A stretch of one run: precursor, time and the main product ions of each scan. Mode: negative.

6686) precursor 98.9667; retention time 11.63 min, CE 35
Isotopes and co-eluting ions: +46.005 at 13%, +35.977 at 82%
56.974 29%
59.013 82%
60.993 100%
62.071 29%
63.894 28%

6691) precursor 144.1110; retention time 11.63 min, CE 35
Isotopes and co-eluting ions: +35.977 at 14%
55.063 58%
61.988 100%
73.086 60%
89.111 67%
94.038 54%
95.047 53%
102.919 51%
109.083 59%
111.097 52%
144.111 62%

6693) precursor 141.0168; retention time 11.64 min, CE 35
59.014 100%
78.918 1%

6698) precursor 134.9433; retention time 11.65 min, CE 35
50.664 53%
53.298 63%
59.013 100%
66.958 58%
94.567 67%
128.726 55%
131.472 52%

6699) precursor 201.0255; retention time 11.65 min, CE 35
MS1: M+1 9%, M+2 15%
50.531 14%
57.222 13%
59.014 100%
68.359 12%
68.746 12%
70.055 14%
83.612 14%
93.476 14%
93.479 16%

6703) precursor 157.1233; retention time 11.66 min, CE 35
59.014 100%

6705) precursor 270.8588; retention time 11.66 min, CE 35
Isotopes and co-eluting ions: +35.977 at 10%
52.028 100%
59.013 98%
101.885 90%
187.091 96%

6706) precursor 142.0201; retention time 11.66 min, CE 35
51.663 4%
51.781 4%
55.209 4%
59.014 100%
60.017 22%
66.362 4%
71.723 5%
75.186 4%
80.328 4%
95.746 4%
103.519 5%
117.218 4%

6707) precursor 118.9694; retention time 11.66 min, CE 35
59.014 100%

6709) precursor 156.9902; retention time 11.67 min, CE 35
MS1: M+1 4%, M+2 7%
59.014 100%

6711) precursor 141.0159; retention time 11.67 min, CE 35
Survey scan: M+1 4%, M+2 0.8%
59.014 100%

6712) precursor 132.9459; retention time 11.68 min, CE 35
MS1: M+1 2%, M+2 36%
58.697 15%
59.014 100%
62.522 17%
68.943 15%
71.809 16%
78.447 15%
102.707 16%
119.361 17%
126.782 16%
130.267 16%

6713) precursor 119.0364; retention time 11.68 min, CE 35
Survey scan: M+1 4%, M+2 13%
59.014 100%

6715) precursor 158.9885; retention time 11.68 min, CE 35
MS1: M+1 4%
52.084 2%
55.888 2%
59.014 100%
60.017 4%
61.018 5%
63.421 2%
73.549 1%
73.747 2%
81.180 2%
88.789 2%
92.412 2%
108.777 2%

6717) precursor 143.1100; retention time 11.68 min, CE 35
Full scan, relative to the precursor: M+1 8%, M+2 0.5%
53.043 3%
59.014 100%
64.981 3%
80.916 5%
143.107 35%

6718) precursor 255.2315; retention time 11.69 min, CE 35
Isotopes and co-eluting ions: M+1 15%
59.013 100%
156.990 7%
212.940 3%
255.233 78%

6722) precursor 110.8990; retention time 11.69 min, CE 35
54.256 88%
57.905 100%
58.407 83%
66.687 78%
87.635 89%
90.890 80%
91.679 91%
94.184 76%
97.652 79%

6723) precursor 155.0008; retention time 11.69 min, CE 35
59.014 100%
76.970 3%
94.980 1%

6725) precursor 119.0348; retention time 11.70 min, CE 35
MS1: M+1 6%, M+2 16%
59.014 100%

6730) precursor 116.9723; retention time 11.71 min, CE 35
58.979 27%
59.013 100%
73.029 42%
93.005 25%
104.020 27%
112.884 27%

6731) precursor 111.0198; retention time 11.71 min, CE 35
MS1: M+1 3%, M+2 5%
51.801 62%
85.141 57%
97.934 66%
99.906 67%
111.020 100%

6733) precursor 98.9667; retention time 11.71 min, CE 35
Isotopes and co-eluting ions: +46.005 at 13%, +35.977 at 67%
58.037 21%
59.013 68%
60.993 100%
88.079 19%

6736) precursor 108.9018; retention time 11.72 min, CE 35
67.383 78%
75.712 84%
85.773 84%
87.542 97%
89.522 80%
94.039 77%
96.740 82%
104.201 86%
105.027 100%

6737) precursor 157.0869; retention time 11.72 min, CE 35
59.014 100%

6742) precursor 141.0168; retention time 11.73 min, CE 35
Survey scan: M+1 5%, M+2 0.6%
59.014 100%

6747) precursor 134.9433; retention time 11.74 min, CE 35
59.013 100%
61.058 38%
61.921 37%

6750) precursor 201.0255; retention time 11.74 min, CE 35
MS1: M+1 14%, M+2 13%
59.013 100%
65.400 11%
66.462 11%
68.434 12%
100.063 12%
109.879 12%
110.488 13%
120.527 13%
129.786 13%
129.791 13%
161.593 13%
173.542 17%
196.446 13%

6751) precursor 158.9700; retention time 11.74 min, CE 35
56.050 2%
59.014 100%
60.017 6%
61.018 6%
86.898 2%

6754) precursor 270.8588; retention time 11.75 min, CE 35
56.016 87%
59.013 83%
70.877 90%
89.944 71%
151.819 89%
168.056 83%
168.990 85%
169.127 100%
260.250 84%

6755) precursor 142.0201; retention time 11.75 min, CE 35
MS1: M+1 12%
59.014 100%
60.017 22%
80.046 4%
111.107 5%

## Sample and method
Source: Vibrio cholerae
Acquired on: Thermo Fusion Orbitrap
Method: hilic neg
Strain: N16961 background
Material: bacterial cells
Sample: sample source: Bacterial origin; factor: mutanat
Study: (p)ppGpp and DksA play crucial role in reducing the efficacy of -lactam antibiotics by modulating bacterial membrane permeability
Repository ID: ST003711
